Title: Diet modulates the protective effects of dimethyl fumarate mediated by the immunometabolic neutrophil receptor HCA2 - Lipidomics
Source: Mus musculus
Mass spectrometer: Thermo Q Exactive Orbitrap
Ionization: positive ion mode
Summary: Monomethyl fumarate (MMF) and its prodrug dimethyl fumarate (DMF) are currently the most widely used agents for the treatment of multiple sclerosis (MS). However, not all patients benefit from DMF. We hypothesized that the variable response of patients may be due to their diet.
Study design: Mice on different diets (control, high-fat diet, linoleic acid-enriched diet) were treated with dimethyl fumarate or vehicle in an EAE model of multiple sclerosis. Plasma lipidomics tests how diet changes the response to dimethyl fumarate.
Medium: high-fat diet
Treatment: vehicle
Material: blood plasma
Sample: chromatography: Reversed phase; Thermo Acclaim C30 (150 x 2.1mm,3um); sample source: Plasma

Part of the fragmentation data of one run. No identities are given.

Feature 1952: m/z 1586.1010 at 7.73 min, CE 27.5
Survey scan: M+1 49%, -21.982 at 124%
strong (>30%): 146.982 184.074 595.471 596.474 645.487 646.491
medium (5-30%): 198.089 573.487 574.494 597.482 624.513 647.494 719.468 720.465 721.474 769.482 770.485 771.481 778.540 779.538 780.552 828.552 829.557 830.563
weak (<5%): 147.986 199.093 337.275 440.230 465.237 489.242 575.496 645.590 652.474 756.088 834.244 1026.558

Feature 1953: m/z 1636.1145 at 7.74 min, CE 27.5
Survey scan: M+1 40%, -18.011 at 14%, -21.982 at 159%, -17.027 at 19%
strong (>30%): 146.982 184.074 645.488 646.491 647.495
medium (5-30%): 198.089 337.275 489.241 623.506 624.511 769.480 770.484 771.487 828.552 829.560 830.557
weak (<5%): 338.277 625.520 646.601 647.603 770.611

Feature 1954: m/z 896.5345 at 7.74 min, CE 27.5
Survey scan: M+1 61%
strong (>30%): 146.982 645.488
medium (5-30%): 86.097 623.505 769.481 828.555
weak (<5%): 91.949 337.274 489.239

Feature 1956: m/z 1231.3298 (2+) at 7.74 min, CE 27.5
strong (>30%): 645.488 769.481 828.555
medium (5-30%): 623.506 646.491 770.484 829.558
weak (<5%): 337.276

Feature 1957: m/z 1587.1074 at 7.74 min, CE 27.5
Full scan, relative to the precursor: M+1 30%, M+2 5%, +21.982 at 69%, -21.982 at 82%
strong (>30%): 184.074
medium (5-30%): 146.982 185.077 198.089 595.471 596.474 597.477 645.490 646.489 647.496 720.469 769.480 770.482 771.492 779.543 780.546
weak (<5%): 125.000 184.098 322.529 324.831 358.523 549.162 573.496 574.492 623.508 641.412 648.499 721.478 778.539 815.768 828.564 829.566 830.569 1148.291 1309.930

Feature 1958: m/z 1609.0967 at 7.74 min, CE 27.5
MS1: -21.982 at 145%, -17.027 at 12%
strong (>30%): 146.982 645.487 769.478
medium (5-30%): 184.073 198.089 573.495 595.470 619.476 623.510 640.558 646.491 719.464 770.485 778.540 828.554 1055.918
weak (<5%): 123.414 139.902 144.965 148.182 171.110 186.829 196.791 236.207 265.528 508.058 620.478 674.620 802.542 884.998 955.313

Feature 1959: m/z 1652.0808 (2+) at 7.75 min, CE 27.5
strong (>30%): 595.471 645.489 719.466 769.479 778.537 828.552
medium (5-30%): 259.057 346.929 370.905 573.491 646.497 770.486 779.548 829.557 885.273 885.750 1612.375

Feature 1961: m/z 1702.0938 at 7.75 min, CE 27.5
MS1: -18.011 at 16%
strong (>30%): 645.488 769.486 828.555
medium (5-30%): 146.982 623.508 646.491 777.532
weak (<5%): 133.144 142.459 342.166 368.458 428.081 893.139

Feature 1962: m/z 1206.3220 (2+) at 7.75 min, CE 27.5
strong (>30%): 595.472 645.488 769.481 828.554
medium (5-30%): 573.489 596.473 623.501 646.490 719.465 770.483 778.538 779.544 829.558
weak (<5%): 198.089 337.274 465.240 720.465

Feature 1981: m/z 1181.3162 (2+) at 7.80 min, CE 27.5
strong (>30%): 595.472 645.488 719.465 769.479 778.538
medium (5-30%): 573.490 574.494 596.474 646.487 720.471 770.488 779.545 828.551 829.553 844.460 947.670 1660.055
weak (<5%): 201.898 361.476 366.122 412.345 542.356 623.508 698.915

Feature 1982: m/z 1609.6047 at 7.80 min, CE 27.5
strong (>30%): 146.982 645.486
medium (5-30%): 184.074 198.090 393.774 595.471 607.234 619.477 620.480 646.490 719.468 743.475 745.341 769.479 770.487 778.551 828.557 829.564 1146.571 1288.525
weak (<5%): 156.211 171.168 188.839 253.277 255.666 353.177 353.915 414.178

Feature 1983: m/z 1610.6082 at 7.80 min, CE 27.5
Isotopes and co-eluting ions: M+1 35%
strong (>30%): 146.982 184.074 645.487 646.492
medium (5-30%): 132.507 181.746 198.089 227.739 255.396 276.184 366.914 502.925 595.475 596.476 619.477 647.498 717.938 719.463 769.485 770.487 778.540 828.560 829.558
weak (<5%): 180.083 205.693 213.656

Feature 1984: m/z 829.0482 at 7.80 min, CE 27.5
strong (>30%): 86.097 146.982 645.488
medium (5-30%): 91.952 337.274 489.239 623.505 646.487 769.476
weak (<5%): 67.055 81.070 91.055 93.070 95.086 109.102 123.117 147.118 175.149 203.181 450.538 465.239 645.380 723.653

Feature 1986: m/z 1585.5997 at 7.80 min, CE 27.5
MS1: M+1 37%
strong (>30%): 146.982 595.471 596.475 645.487 646.490
medium (5-30%): 184.074 198.090 573.489 574.493 623.508 647.497 719.464 720.467 769.482 770.480 778.538 779.542 828.555 829.554
weak (<5%): 147.986 337.274 338.280 448.582 465.240 467.634 489.243 514.995 528.481 597.476 624.513 771.479 848.979 1025.777 1055.126 1518.863

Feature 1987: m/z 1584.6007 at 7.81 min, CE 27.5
strong (>30%): 146.982 595.472 645.488 719.464 769.481
medium (5-30%): 198.089 573.489 596.474 623.505 646.491 778.539 828.553
weak (<5%): 337.275 465.239 489.240 595.376 720.471 769.617 770.490 829.554

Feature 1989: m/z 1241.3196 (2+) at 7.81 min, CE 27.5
strong (>30%): 595.466 645.489 646.494 719.469 769.479 770.488 778.534 828.551 829.556
medium (5-30%): 188.122 215.041 218.869 277.931 394.862 419.215 479.135 573.487 675.407 720.470 779.538 1021.408

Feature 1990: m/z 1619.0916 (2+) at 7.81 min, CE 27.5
strong (>30%): 595.476 645.490 719.468 769.484 778.541 828.550 829.556
medium (5-30%): 249.669 646.490 720.480

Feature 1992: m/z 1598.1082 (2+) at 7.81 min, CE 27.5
strong (>30%): 468.598 595.474 645.490 683.760 719.470 778.544 779.545 828.555 1175.348 1582.815 1881.566
medium (5-30%): 244.725 265.364 265.457

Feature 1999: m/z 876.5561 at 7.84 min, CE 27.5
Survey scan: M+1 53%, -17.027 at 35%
strong (>30%): 91.952
medium (5-30%): 155.802 226.175 375.109 481.322 571.012 613.740 787.052

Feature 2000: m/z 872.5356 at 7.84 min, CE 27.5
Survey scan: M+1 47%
strong (>30%): 86.097 146.982 621.487 745.481
medium (5-30%): 91.949 91.955 184.073 186.801 226.865 245.866 288.698 363.079 424.696 496.433 502.339 599.506 804.545
weak (<5%): 105.113

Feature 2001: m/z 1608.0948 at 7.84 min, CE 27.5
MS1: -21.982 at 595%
strong (>30%): 146.982 619.472 645.490
medium (5-30%): 141.117 141.590 169.834 398.895

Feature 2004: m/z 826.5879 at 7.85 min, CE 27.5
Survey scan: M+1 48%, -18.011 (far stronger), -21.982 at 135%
strong (>30%): 184.074
medium (5-30%): 86.097 91.948 91.954 146.982 643.466
weak (<5%): 190.807 245.111 359.720 643.531

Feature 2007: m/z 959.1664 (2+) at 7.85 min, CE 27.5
strong (>30%): 309.279
medium (5-30%): 133.086 165.455 168.061 172.512 306.356 310.283 315.542 540.804 761.422 1047.082 1050.274 1241.824 1549.180

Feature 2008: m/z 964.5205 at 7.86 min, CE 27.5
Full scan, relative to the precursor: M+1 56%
strong (>30%): 91.950 146.983 645.491
medium (5-30%): 86.008 86.097 88.942 764.742 778.165

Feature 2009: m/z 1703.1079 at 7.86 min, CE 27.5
strong (>30%): 146.982 475.214 475.855 621.488 645.487 646.491 769.482 1178.842 1228.144
medium (5-30%): 119.895 177.227 181.482 225.007

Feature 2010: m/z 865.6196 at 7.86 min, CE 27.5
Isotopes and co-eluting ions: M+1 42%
strong (>30%): 91.948 91.955 184.074 336.353 813.967 818.246
medium (5-30%): 71.978 197.766 242.880

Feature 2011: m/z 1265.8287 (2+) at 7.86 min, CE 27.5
strong (>30%): 173.361 219.023 256.818 354.079 463.244 644.489 856.772 1395.505

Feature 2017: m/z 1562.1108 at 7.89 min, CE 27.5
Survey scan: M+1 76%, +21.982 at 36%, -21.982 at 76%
strong (>30%): 184.074
medium (5-30%): 146.982 595.471 596.477 621.485 622.492
weak (<5%): 125.000 198.089 502.328 573.491 597.481 600.509 623.495 719.468 720.467 745.485 746.482 779.544 780.560 805.561 806.565 1341.077

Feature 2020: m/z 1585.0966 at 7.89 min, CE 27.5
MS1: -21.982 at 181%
strong (>30%): 146.982 184.074 595.475 599.499 619.475 621.485 645.483 646.493 745.481
medium (5-30%): 146.337 198.089 596.472 620.482 622.493 719.474 769.485 804.563 824.699 1056.002

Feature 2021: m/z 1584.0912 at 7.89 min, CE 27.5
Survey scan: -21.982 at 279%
strong (>30%): 146.982 595.474 619.471 621.487 645.485 719.470
medium (5-30%): 169.631 184.074 191.132 198.090 198.624 212.541 745.482 769.477 873.154
